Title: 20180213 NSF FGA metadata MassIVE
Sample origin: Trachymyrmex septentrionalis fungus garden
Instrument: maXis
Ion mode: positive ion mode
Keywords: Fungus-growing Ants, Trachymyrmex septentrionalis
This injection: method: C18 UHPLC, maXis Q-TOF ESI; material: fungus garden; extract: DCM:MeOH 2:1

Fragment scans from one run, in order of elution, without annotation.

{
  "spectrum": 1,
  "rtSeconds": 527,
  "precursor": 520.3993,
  "masses": [131.0862,147.1136,149.0958,163.1045,190.1210,191.1075,204.1352,208.1353,209.1151,219.0956,232.1313,250.1436,251.1468,278.1416,296.1460,297.1453,408.2766,520.4045],
  "heights": [36,24,172,48,167,318,49,33,56,33,155,999,213,208,173,47,96,235]
}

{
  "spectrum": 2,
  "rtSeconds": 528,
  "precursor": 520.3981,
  "masses": [133.1302,147.1216,152.1507,159.1119,173.0983,191.1019,206.1098,209.1172,219.1002,232.1373,250.1435,251.1520,251.2302,278.1281,296.1366,362.2878,409.2853,518.4150],
  "heights": [62,62,73,63,66,123,66,132,72,63,999,147,69,262,159,72,126,71]
}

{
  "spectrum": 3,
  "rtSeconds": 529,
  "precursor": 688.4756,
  "masses": [217.1091,244.1317,251.0933,262.1537,280.1500,305.1674,308.1488,309.1519,326.3470,366.3750,516.3232,517.3344,576.3477,626.4384,628.4528,629.4430,686.4759,688.4816],
  "heights": [35,39,113,40,57,39,154,37,36,43,123,47,58,39,251,90,116,999]
}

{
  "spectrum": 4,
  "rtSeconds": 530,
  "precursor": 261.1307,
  "masses": [154.0741,163.1452,168.0754,179.1087,189.1517,236.1458],
  "heights": [625,446,651,357,946,999]
}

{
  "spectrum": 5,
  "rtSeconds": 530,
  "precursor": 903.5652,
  "masses": [305.9759,537.2499,538.2574,539.2485,565.2465,566.2484,581.2729,607.2446,623.2905,625.2643,626.2648,627.2717,885.5616,886.5639,900.6086,901.6010,901.6287,903.5739],
  "heights": [112,216,315,169,522,149,109,187,169,999,358,98,318,190,156,110,140,597]
}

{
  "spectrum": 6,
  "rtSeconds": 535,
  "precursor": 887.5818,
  "masses": [277.2193,333.1299,522.2595,531.2432,559.2642,591.1960,591.2583,592.2652,592.3750,593.2798,607.2706,608.2544,609.2499,609.2789,610.2749,611.2953,769.5696,885.5864],
  "heights": [128,98,104,207,124,183,999,332,100,111,162,307,491,344,223,107,99,223]
}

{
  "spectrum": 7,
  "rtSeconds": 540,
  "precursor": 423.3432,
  "masses": [95.0840,121.0996,123.1177,141.0508,149.0279,153.0431,154.0647,187.1103,203.1787,220.1126,241.0762,261.9901,283.1640,298.2151,364.1780,371.3573,421.3731,423.3411],
  "heights": [54,56,62,61,50,49,58,64,57,51,56,78,68,63,53,72,60,999]
}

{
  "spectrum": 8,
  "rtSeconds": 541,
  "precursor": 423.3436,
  "masses": [95.0841,106.1046,109.1040,117.0635,123.1144,129.0803,149.1308,153.0542,153.0943,155.0725,159.1171,168.9822,177.1645,199.1566,364.3447,378.3622,403.4320,423.3474],
  "heights": [195,135,117,96,207,96,101,350,98,101,103,93,239,116,105,94,94,999]
}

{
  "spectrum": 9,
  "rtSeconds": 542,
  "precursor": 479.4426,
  "masses": [107.0863,108.0446,123.1113,124.0751,135.1161,137.0281,153.0083,203.0872,209.1415,217.2042,237.2226,240.1102,273.2516,310.2234,351.3048,363.3477,477.4420,479.4411],
  "heights": [96,136,71,114,114,74,69,70,92,70,98,89,71,72,99,73,94,999]
}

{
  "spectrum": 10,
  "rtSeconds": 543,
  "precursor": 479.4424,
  "masses": [133.1038,135.1178,150.0900,175.1134,179.0991,197.1018,199.0058,199.0510,211.0694,224.1303,242.2074,243.1224,284.1622,294.2820,295.2120,326.1746,383.3609,477.4007],
  "heights": [861,561,617,633,585,828,999,731,585,894,674,569,569,731,617,633,601,674]
}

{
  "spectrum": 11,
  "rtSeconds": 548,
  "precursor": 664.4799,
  "masses": [201.1622,234.1525,260.1293,278.1403,290.2074,334.2001,380.2071,390.2664,436.2661,440.2309,492.3351,508.3743,510.3332,552.3526,553.3467,604.4280,662.4968,664.4722],
  "heights": [62,103,84,189,82,63,138,66,68,195,76,75,70,663,285,62,122,999]
}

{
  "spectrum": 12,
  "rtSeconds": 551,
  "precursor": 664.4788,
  "masses": [106.0667,216.1298,257.2188,324.1462,352.2299,380.2016,383.3359,390.2434,396.2180,436.2469,492.3302,508.3523,552.3499,553.3499,622.0302,661.4921,662.5060,664.4766],
  "heights": [95,162,155,118,97,141,120,93,118,96,130,177,682,125,92,131,103,999]
}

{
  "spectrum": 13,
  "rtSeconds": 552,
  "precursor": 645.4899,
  "masses": [109.0675,151.1498,177.0877,178.0884,190.1231,193.1192,194.1227,265.1757,266.1844,286.1450,309.2050,310.2080,332.2214,337.2367,377.3217,378.2249,397.3008,469.3484],
  "heights": [33,34,999,77,36,236,82,273,57,80,222,59,51,94,37,110,53,87]
}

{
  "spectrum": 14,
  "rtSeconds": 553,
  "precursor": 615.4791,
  "masses": [169.0464,177.0873,178.0865,179.1051,193.1180,195.0633,197.0757,207.1392,209.1479,223.0565,241.0671,309.2042,310.1997,337.2347,338.2249,353.2651,469.3447,470.3520],
  "heights": [82,999,92,52,380,111,46,37,58,65,82,173,49,291,68,50,132,62]
}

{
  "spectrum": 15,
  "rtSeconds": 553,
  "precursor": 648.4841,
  "masses": [177.0869,178.0896,190.1219,193.1202,217.1093,226.1162,245.1117,265.1732,286.1431,304.1487,309.2124,332.2148,360.2122,378.2257,379.2231,407.2217,434.2781,648.4763],
  "heights": [999,195,560,186,158,145,172,269,575,305,282,189,162,288,227,162,242,336]
}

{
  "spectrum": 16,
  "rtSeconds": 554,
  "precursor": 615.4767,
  "masses": [141.0546,151.0760,167.0584,167.9981,169.0448,169.0856,177.0861,178.0826,193.1165,195.0631,209.1482,221.0394,222.0482,223.0596,241.0721,309.2097,337.2349,469.3588],
  "heights": [88,152,87,82,76,98,999,80,468,115,74,111,80,204,180,108,123,83]
}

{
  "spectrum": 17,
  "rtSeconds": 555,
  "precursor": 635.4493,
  "masses": [117.0658,153.0728,174.0948,191.1067,213.0268,219.0579,237.1704,287.2420,290.1884,406.2865,409.1747,521.3124,522.3062,523.3242,524.3373,606.3019,633.4321,635.4504],
  "heights": [71,74,69,66,76,65,65,83,76,70,98,432,71,454,98,97,757,999]
}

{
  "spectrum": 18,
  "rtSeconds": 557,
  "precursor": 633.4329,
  "masses": [141.0772,147.0783,151.1093,153.1523,157.1040,169.1023,185.1331,247.2583,287.2376,333.2358,351.2511,433.3193,518.3969,521.3163,522.3027,624.5218,631.4892,633.4385],
  "heights": [90,72,70,74,68,74,78,97,178,72,74,73,77,250,69,70,725,999]
}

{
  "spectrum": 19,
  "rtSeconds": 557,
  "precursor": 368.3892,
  "masses": [111.0750,111.1089,130.1594,131.0911,144.1314,181.0686,188.0940,200.2222,214.2133,255.2063,256.2607,284.2902,285.2928,312.2383,312.3242,313.3237,366.2471,366.3677],
  "heights": [84,93,437,81,77,78,78,73,93,79,356,544,175,117,999,153,95,297]
}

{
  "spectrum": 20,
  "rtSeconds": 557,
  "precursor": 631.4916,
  "masses": [97.0974,98.0893,125.0948,147.0600,172.0988,179.0790,201.1730,241.1992,260.2609,287.2406,307.2634,357.0567,409.3411,433.3174,521.2913,629.3856,629.4697,631.4929],
  "heights": [97,92,132,125,125,102,104,106,93,121,125,98,96,169,117,170,126,999]
}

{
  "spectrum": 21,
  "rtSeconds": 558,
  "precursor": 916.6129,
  "masses": [109.0219,249.2288,267.9882,305.1607,314.1747,332.1569,342.1746,360.1795,378.1911,379.1805,424.2988,535.3759,606.2174,744.4594,856.5941,857.5999,914.5769,916.6135],
  "heights": [54,63,51,83,109,69,59,143,122,70,55,65,48,79,223,105,87,999]
}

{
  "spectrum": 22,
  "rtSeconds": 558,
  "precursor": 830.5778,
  "masses": [184.0745,256.2090,261.1542,278.2107,288.1614,289.1726,332.1418,334.1650,335.1658,359.1736,547.3068,650.5640,651.5753,718.4627,769.5175,770.5505,828.5499,830.5732],
  "heights": [264,52,104,62,95,80,59,157,137,76,53,159,77,99,57,150,122,999]
}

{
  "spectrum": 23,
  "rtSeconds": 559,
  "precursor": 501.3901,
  "masses": [109.1008,119.0775,135.1244,258.1200,334.2148,335.2213,469.3613,470.3662,471.3702,501.3838],
  "heights": [23,16,17,15,15,14,672,232,37,999]
}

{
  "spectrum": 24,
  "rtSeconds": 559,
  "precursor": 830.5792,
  "masses": [184.0729,217.1087,262.1695,288.1621,306.0821,332.1460,334.1692,335.1797,352.1880,353.1831,650.5867,658.4155,770.5535,771.5659,828.5388,828.5737,828.6264,830.5716],
  "heights": [333,98,72,85,64,87,176,72,117,70,107,75,230,74,115,144,73,999]
}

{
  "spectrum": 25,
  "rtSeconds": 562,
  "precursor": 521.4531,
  "masses": [135.0781,135.1136,142.0438,147.0570,147.1183,157.0992,203.1729,225.0490,226.0694,304.2249,333.3218,373.2756,397.3543,403.2104,431.2419,487.4372,518.3769,519.4044],
  "heights": [549,747,999,585,765,666,675,666,603,540,693,639,846,783,576,621,522,981]
}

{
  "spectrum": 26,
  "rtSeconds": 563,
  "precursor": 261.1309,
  "masses": [243.1470,261.1335],
  "heights": [113,999]
}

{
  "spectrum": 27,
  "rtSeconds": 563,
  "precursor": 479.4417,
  "masses": [123.1193,125.0607,137.0955,161.1124,163.1517,173.0755,188.1166,198.1052,226.2117,247.1114,247.2059,269.1946,312.2380,312.2829,314.2695,354.1042,406.2491,479.4425],
  "heights": [78,55,53,52,67,49,62,62,62,109,51,78,78,83,69,78,60,999]
}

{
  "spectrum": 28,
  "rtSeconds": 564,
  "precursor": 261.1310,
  "masses": [153.0649,159.1140,177.0718,177.1090,179.0671,201.0744,261.1277],
  "heights": [101,70,56,51,65,59,999]
}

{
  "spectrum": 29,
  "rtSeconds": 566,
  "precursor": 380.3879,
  "masses": [147.1125,184.1154,280.3039,298.3105,298.3583,299.3122,300.3155,380.3893],
  "heights": [22,21,50,999,30,327,87,283]
}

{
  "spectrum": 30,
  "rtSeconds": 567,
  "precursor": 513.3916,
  "masses": [109.0877,120.0796,121.0172,137.1303,167.0161,180.1788,193.1918,229.1599,231.1360,333.2588,348.2453,387.4175,400.3650,435.4574,481.3667,482.3814,511.2143,513.3961],
  "heights": [58,161,79,96,92,72,77,74,79,55,68,71,65,58,999,438,57,944]
}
